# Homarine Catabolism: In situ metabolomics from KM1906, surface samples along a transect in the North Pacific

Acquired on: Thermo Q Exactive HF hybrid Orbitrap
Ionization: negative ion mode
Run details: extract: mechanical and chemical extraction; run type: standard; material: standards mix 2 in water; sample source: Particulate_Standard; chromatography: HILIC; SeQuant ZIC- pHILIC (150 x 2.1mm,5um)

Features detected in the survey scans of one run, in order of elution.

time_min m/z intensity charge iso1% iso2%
7.37 101.076 7.9e4 - - -
7.37 104.042 6.6e4 - - -
7.38 135.035 1.1e5 - - -
7.38 227.035 9.0e4 - - -
7.38 390.967 8.5e4 - - -
7.38 137.986 7.2e4 - - -
7.39 109.040 3.6e5 - - -
7.39 91.029 3.3e5 - - -
7.39 92.024 2.7e5 - - -
7.39 68.013 2.2e5 - - -
7.39 120.056 1.9e5 - - -
7.39 134.035 1.5e5 - - -
7.39 227.037 1.4e5 - - -
7.39 123.055 1.2e5 - - -
7.39 178.015 1.2e5 - - -
7.39 87.008 5.0e4 - - -
7.41 299.036 1.5e5 - - -
7.41 286.912 1.5e5 - - -
7.41 313.985 7.8e4 - - -
7.41 349.111 7.8e4 - - -
7.41 196.013 7.3e4 - - -
7.41 221.154 5.5e4 - - -
7.42 277.054 2.1e5 - - -
7.42 62.021 5.1e4 - - -
7.44 467.943 1.7e5 - - -
7.44 97.065 1.2e5 - - -
7.44 164.035 1.1e5 - - -
7.44 192.911 1.0e5 - - -
7.44 288.909 6.5e4 - - -
7.45 123.901 1.1e5 - - -
7.45 139.021 1.0e5 - - -
7.45 248.080 5.1e4 - - -
7.47 227.058 7.8e4 - - -
7.47 115.003 4.7e4 - - -
7.48 79.956 3.3e5 - - -
7.48 94.048 2.6e5 - - -
7.48 102.055 1.9e5 - - -
7.50 185.045 2.4e5 - - -
7.50 170.996 1.4e5 - - -
7.50 82.029 1.2e5 - - -
7.50 140.026 1.1e5 - - -
7.50 560.876 1.0e5 - - -
7.50 145.051 9.8e4 - - -
7.51 406.104 2.0e5 - - -
7.51 289.056 1.6e5 - - -
7.51 268.071 8.5e4 - - -
7.53 139.022 1.0e5 - - -
7.54 61.001 2.0e5 - - -
7.54 141.055 1.5e5 - - -
7.54 283.638 8.2e4 - - -
7.56 123.946 5.6e4 - - -
7.57 265.148 7.9e4 - - -
7.59 114.019 5.2e4 - - -
7.62 112.998 7.5e4 - - -
7.62 78.973 7.1e4 - - -
7.62 212.937 6.7e4 - - -
7.62 146.024 5.9e4 - - -
7.63 157.011 9.2e4 - - -
7.63 535.154 6.8e4 - - -
7.63 297.153 6.3e4 - - -
7.65 61.018 2.9e5 - - -
7.65 61.001 2.1e5 - - -
7.65 94.931 1.7e5 - - -
7.65 155.102 1.1e5 - - -
7.65 116.933 6.9e4 - - -
7.65 100.970 6.3e4 - - -
7.66 79.956 2.9e5 - - -
7.66 96.984 2.6e5 - - -
7.66 137.940 1.8e5 - - -
7.66 307.054 1.6e5 - - -
7.66 154.899 1.6e5 - - -
7.66 212.241 1.6e5 - - -
7.66 151.039 6.3e4 - - -
7.68 215.083 7.6e4 - - -
7.71 79.956 3.6e5 - - -
7.71 176.983 1.2e5 - - -
7.71 269.079 7.9e4 - - -
7.71 62.021 5.1e4 - - -
7.74 94.962 5.1e4 - - -
7.77 61.998 1.8e5 - - -
7.77 72.992 6.8e4 - - -
7.77 283.638 5.7e4 - - -
7.77 99.925 5.7e4 - - -
7.78 156.001 3.4e5 - - -
7.78 227.031 1.5e5 - - -
7.78 330.964 9.3e4 - - -
7.78 63.961 6.0e4 - - -
7.80 238.128 6.3e4 - - -
7.81 194.982 1.2e5 - - -
7.83 136.991 2.2e5 - - -
7.83 206.163 7.8e4 - - -
7.84 337.907 1.8e5 - - -
7.84 212.132 1.2e5 - - -
7.84 408.941 1.2e5 - - -
7.84 116.949 8.0e4 - - -
7.86 61.001 2.4e5 - - -
7.87 127.076 5.3e4 - - -
7.89 194.939 1.0e5 - - -
7.89 129.055 4.5e4 - - -
7.90 407.945 1.3e5 - - -
7.90 116.933 6.9e4 - - -
7.90 103.028 6.8e4 - - -
7.90 87.008 5.3e4 - - -
7.92 133.984 4.7e4 - - -
7.94 132.056 2.6e5 - - -
7.94 82.040 2.2e5 - - -
7.94 65.013 2.2e5 - - -
7.94 484.922 1.4e5 - - -
7.94 136.051 1.4e5 - - -
7.94 123.055 1.0e5 - - -
7.95 297.153 7.0e4 - - -
7.97 186.062 1.1e5 - - -
7.97 560.876 7.4e4 - - -
7.97 219.175 6.3e4 - - -
7.98 147.085 1.1e5 - - -
7.98 376.092 9.5e4 - - -
7.98 99.008 5.5e4 - - -
7.98 221.155 5.1e4 - - -
8.00 151.025 1.2e5 - - -
8.00 115.003 6.6e4 - - -
8.00 273.098 6.2e4 - - -
8.00 63.961 5.6e4 - - -
8.03 320.048 8.8e4 - - -
8.03 95.984 6.0e4 - - -
8.04 289.093 1.4e5 - - -
8.04 123.942 4.9e4 - - -
8.06 201.113 7.4e4 - - -
8.07 91.029 3.1e5 - - -
8.07 132.056 2.2e5 - - -
8.07 68.013 1.3e5 - - -
8.07 148.051 1.1e5 - - -
8.07 234.921 9.8e4 - - -
8.07 127.076 4.6e4 - - -
8.07 123.966 4.0e4 - - -
8.09 96.969 6.6e4 - - -
8.09 215.083 5.8e4 - - -
8.10 82.029 1.3e5 - - -
8.10 95.029 4.6e4 - - -
8.12 288.909 2.0e5 - - -
8.12 96.008 8.5e4 - - -
8.12 219.175 6.9e4 - - -
8.12 99.044 6.0e4 - - -
8.12 146.024 5.1e4 - - -
8.12 78.973 4.4e4 - - -
8.13 286.912 3.6e5 - - -
8.13 61.017 2.4e5 - - -
8.13 212.937 8.9e4 - - -
8.13 227.058 8.8e4 - - -
8.13 273.884 8.6e4 - - -
8.13 134.894 7.9e4 - - -
8.13 93.019 5.8e4 - - -
8.13 129.055 5.3e4 - - -
8.13 137.023 4.7e4 - - -
8.15 209.934 1.2e5 - - -
8.15 370.869 8.1e4 - - -
8.15 111.019 6.8e4 - - -
8.15 63.961 5.9e4 - - -
8.15 61.036 5.1e4 - - -
8.16 233.103 3.4e5 - - -
8.16 116.047 1.5e5 - - -
8.16 133.050 7.4e4 - - -
8.16 206.163 6.3e4 - - -
8.18 282.059 2.3e5 - - -
8.18 61.001 1.5e5 - - -
8.19 136.936 6.1e4 - - -
8.19 87.008 5.8e4 - - -
8.19 137.986 5.5e4 - - -
8.21 257.063 1.6e5 - - -
8.21 123.901 9.3e4 - - -
8.21 339.904 6.4e4 - - -
8.21 109.941 5.7e4 - - -
8.22 110.035 2.2e5 - - -
8.22 264.060 1.8e5 - - -
8.22 81.045 7.5e4 - - -
8.24 100.039 2.4e5 - - -
8.24 287.912 7.9e4 - - -
8.24 135.035 6.9e4 - - -
8.24 148.051 6.1e4 - - -
8.24 93.019 4.7e4 - - -
8.25 187.061 7.8e4 - - -
8.27 243.075 7.9e4 - - -
8.27 72.992 6.3e4 - - -
8.27 340.017 5.8e4 - - -
8.27 157.051 5.5e4 - - -
8.28 297.153 8.0e4 - - -
8.28 189.077 6.4e4 - - -
8.30 143.071 6.2e4 - - -
8.31 107.035 2.8e5 - - -
8.31 145.051 1.0e5 - - -
8.31 116.933 8.3e4 - - -
8.31 105.045 7.4e4 - - -
8.33 132.056 1.8e5 - - -
8.34 142.050 8.7e4 - - -
8.34 134.035 6.8e4 - - -
8.36 212.240 1.2e5 - - -
8.36 265.148 9.8e4 - - -
8.36 215.083 6.4e4 - - -
8.36 131.035 5.6e4 - - -
8.37 340.017 8.6e4 - - -
8.37 172.023 8.5e4 - - -
